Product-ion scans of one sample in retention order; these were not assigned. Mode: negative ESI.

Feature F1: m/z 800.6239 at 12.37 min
strong (>30%): 78.9579 168.0424
weak (<5%): 60.9984 169.0455

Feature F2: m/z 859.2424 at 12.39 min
strong (>30%): 78.9580 168.0429 799.6677
medium (5-30%): 81.8873 141.8931 153.8203 218.8275 302.1879 458.0886 688.5549

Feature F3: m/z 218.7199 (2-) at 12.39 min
strong (>30%): 170.9863 178.9928 198.9813 198.9999 216.3461 216.3720
medium (5-30%): 60.7659 154.9914 179.0096 190.9923

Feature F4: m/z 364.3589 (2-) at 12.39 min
strong (>30%): 364.3593
medium (5-30%): 321.3145 337.3490
weak (<5%): 57.0334 61.0020 78.2272 119.1881 134.0820 302.1856 310.4146

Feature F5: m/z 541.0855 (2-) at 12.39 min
strong (>30%): 213.0137 497.0954
medium (5-30%): 60.9142 195.0236 215.0631
weak (<5%): 59.6563 60.9173 113.8770 114.7794 183.5095

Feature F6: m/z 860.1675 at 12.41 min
strong (>30%): 78.9579 168.0421
medium (5-30%): 61.0010 182.1844 519.9540 532.0846 799.6680

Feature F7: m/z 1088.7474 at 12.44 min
strong (>30%): 143.1179 155.0814 197.1291 893.6192 1088.7345
medium (5-30%): 186.1224 703.0425

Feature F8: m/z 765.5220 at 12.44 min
strong (>30%): 61.0049 78.8996 103.9195 707.5239

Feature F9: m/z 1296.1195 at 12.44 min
strong (>30%): 123.9785 143.1801 707.6411 949.3715 1296.1039

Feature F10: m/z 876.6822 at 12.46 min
strong (>30%): 61.9872
medium (5-30%): 61.0019 61.0051 64.9872 160.9874 223.8301 259.2921 321.8344 648.5767 873.3361

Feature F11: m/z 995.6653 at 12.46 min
strong (>30%): 112.9847
medium (5-30%): 77.3680 324.1245

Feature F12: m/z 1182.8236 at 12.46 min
strong (>30%): 155.0826 307.3059 456.3662 473.9474 976.5695

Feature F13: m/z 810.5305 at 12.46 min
strong (>30%): 59.0127 71.0127 89.0232 101.0233 119.0337
medium (5-30%): 60.9989 85.0284 113.0232 392.3886 648.6311

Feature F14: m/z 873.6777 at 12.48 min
strong (>30%): 61.9872 78.9579 168.0423
medium (5-30%): 60.9996 813.6909
weak (<5%): 222.1817 382.1343 676.2557

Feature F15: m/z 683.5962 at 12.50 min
strong (>30%): 61.0009 61.0038 61.9874 110.8898 111.9527 231.2204 338.2473 352.0044

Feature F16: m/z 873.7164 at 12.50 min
strong (>30%): 61.9873 78.9580 168.0425
medium (5-30%): 351.3575 813.6940
weak (<5%): 104.9363 144.9461

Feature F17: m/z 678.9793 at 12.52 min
strong (>30%): 166.9917
medium (5-30%): 61.0027 302.2438 314.9860 548.4849 678.9839
weak (<5%): 167.0350 380.6691 667.2158

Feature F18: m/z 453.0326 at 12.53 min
strong (>30%): 213.0138 453.0343
medium (5-30%): 92.9942 102.0145 143.0102 231.0249 239.0106 352.9984

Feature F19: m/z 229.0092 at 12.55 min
strong (>30%): 229.0090

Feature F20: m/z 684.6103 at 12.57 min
strong (>30%): 60.9993 70.0739 159.1802 206.0621 233.0390 275.0014 302.2341 478.0975

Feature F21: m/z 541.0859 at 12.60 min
strong (>30%): 213.0143 497.0968
medium (5-30%): 60.9163 195.0231 215.0488 215.0739
weak (<5%): 282.7639 344.3123 389.3317 439.3781

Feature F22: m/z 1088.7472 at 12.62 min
strong (>30%): 155.0817 186.1244 197.1290
medium (5-30%): 101.0708 143.1188 144.1021 256.2026 508.3470 737.5381 893.6144

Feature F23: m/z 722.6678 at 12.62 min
strong (>30%): 60.9970 61.0005 119.9111 157.1840 318.1764 627.4181 722.6712

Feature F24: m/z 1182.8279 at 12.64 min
strong (>30%): 88.0318 302.1924

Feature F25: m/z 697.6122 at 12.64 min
strong (>30%): 61.9872
medium (5-30%): 51.0475 198.0936 302.1948 374.7348 534.9142 675.1725

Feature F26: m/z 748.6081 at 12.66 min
strong (>30%): 61.0017 68.9947 112.9848
medium (5-30%): 52.9926 152.9957 477.4241

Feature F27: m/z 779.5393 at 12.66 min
strong (>30%): 174.0841 183.8310 217.9458 432.1476 620.0112 737.7473

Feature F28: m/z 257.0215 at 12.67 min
strong (>30%): 213.0137 216.9896
medium (5-30%): 197.0016 209.0026 217.0088 217.9157 228.9883 231.0234 236.9949 237.0178

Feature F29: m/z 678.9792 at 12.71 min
strong (>30%): 166.9918
medium (5-30%): 217.0110 217.0343 314.9860 678.9792
weak (<5%): 59.9872 78.0998 180.9324 399.3297 489.5256

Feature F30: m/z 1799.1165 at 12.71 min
strong (>30%): 158.7926 656.9749 1799.0912

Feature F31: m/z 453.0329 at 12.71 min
strong (>30%): 213.0139 453.0345
medium (5-30%): 143.0104 264.9899 302.2259 433.1729
weak (<5%): 92.9941 228.7485 300.1733

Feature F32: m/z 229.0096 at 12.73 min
strong (>30%): 229.0093

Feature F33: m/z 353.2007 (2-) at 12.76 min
strong (>30%): 96.9592 353.2010
medium (5-30%): 216.4836 266.9861 332.9912
weak (<5%): 60.7536 83.0271 96.9660 264.9896 355.4695

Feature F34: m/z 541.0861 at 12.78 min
strong (>30%): 213.0141 497.0963
medium (5-30%): 61.0021 195.0226 257.0045
weak (<5%): 71.8953 441.7506

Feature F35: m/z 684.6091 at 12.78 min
strong (>30%): 61.0008 61.0037 131.8964 249.7654 302.1882 440.4866 591.2392

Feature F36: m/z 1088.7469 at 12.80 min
strong (>30%): 143.1179 155.0814 186.1238 197.1286 256.2039 893.6071 1088.7367
medium (5-30%): 169.0976 226.9881 666.6453

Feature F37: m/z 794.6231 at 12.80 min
strong (>30%): 61.0033 219.0662 302.1925 779.6020
medium (5-30%): 174.8410 202.8171 260.8767 316.9988 704.4045

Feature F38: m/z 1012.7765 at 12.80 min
strong (>30%): 94.0295 170.8376 196.8235 271.7365 283.7665 327.2346 602.0549 710.4544

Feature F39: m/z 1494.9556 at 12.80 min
strong (>30%): 152.9952 279.2336 302.1891 710.5980
medium (5-30%): 277.2201 290.0345 315.0684 406.8763

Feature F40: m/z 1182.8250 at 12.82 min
strong (>30%): 155.0820 414.9151 726.4918 853.0513 860.6964

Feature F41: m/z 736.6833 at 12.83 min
strong (>30%): 61.0014 61.0046 302.2382 469.3840

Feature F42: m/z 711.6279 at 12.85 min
strong (>30%): 61.9873 149.8759 217.9268 242.9684 273.8913 478.8363 561.4905 583.2054

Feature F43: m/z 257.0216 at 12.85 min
strong (>30%): 213.0140
medium (5-30%): 61.0073 92.9942 180.9893 209.0029 213.0348 216.9894 228.9893 231.0231 236.9970

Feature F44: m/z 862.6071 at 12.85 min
strong (>30%): 60.9975 69.0374 131.0638 213.0141 239.9642 446.7187

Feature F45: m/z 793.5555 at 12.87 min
strong (>30%): 61.0029 63.9221 78.1123 173.8828 229.9237 250.8161 301.7641 302.2373 338.4204 356.8666

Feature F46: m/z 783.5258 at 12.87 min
strong (>30%): 60.9988 86.0307 104.7031 172.7386

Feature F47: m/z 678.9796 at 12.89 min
strong (>30%): 166.9920
medium (5-30%): 217.0200 262.8460 314.9868 678.9785
weak (<5%): 431.4593 676.5670

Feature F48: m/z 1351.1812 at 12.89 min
strong (>30%): 1351.1907
medium (5-30%): 103.9192 392.3919 458.4904 464.3216

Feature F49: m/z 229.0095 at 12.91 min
strong (>30%): 229.0095

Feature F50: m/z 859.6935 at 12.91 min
strong (>30%): 61.0083 78.9581 168.0433 639.0267 799.1894 799.6694

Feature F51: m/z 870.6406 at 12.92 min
strong (>30%): 61.0069 257.0219 302.2359 611.5223 708.8508 870.6470
medium (5-30%): 280.7990 663.0417

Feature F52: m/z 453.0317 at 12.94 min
strong (>30%): 213.0141 453.0354
medium (5-30%): 143.0108 188.0058 436.6577
weak (<5%): 52.9939

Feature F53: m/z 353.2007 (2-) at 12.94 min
strong (>30%): 96.9589 353.2004
medium (5-30%): 61.0070 266.9844
weak (<5%): 143.4291 187.7312 292.9816

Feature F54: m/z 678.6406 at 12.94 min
strong (>30%): 166.9919
medium (5-30%): 60.9992 314.9869
weak (<5%): 96.8585 140.8931 161.0158 333.1495

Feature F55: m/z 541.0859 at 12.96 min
strong (>30%): 213.0140 497.0953
medium (5-30%): 61.0072 195.0231
weak (<5%): 220.1567 257.0042 267.6998 286.8869 383.9776 409.4487

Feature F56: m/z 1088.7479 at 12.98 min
strong (>30%): 101.0713 143.1185 155.0822 186.1251 197.1296 256.2021 299.2079 508.3533 893.6234 1088.7526

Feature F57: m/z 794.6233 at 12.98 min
strong (>30%): 61.0028 219.0665
medium (5-30%): 79.8711 134.1038 308.3619 425.7690 562.6038 702.5951

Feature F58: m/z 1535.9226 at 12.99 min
strong (>30%): 279.2331
medium (5-30%): 152.9953 196.8574 254.9437 277.2180 302.1818 415.2291 710.5609 851.4349 1467.9153

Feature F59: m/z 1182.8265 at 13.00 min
strong (>30%): 112.8434 117.9755 371.4025 411.4351 760.8777

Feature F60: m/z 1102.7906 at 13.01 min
strong (>30%): 78.9576 96.9685 302.2397
medium (5-30%): 112.1402 465.3372 502.4658 751.9730

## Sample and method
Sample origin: Mus musculus
Acquired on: Thermo Q Exactive HF-X Orbitrap
Genotype: p53 K316P mutant
Material: liver
Strain: C57BL/6J
Method: reversed phase C18 lipidomics, positive/negative switching
Extract: water/methanol/MTBE liquid-liquid partition
Run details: chromatography: Reversed phase; Acquity BEH C18 (100 x 2.1mm, 1.7um)
Title: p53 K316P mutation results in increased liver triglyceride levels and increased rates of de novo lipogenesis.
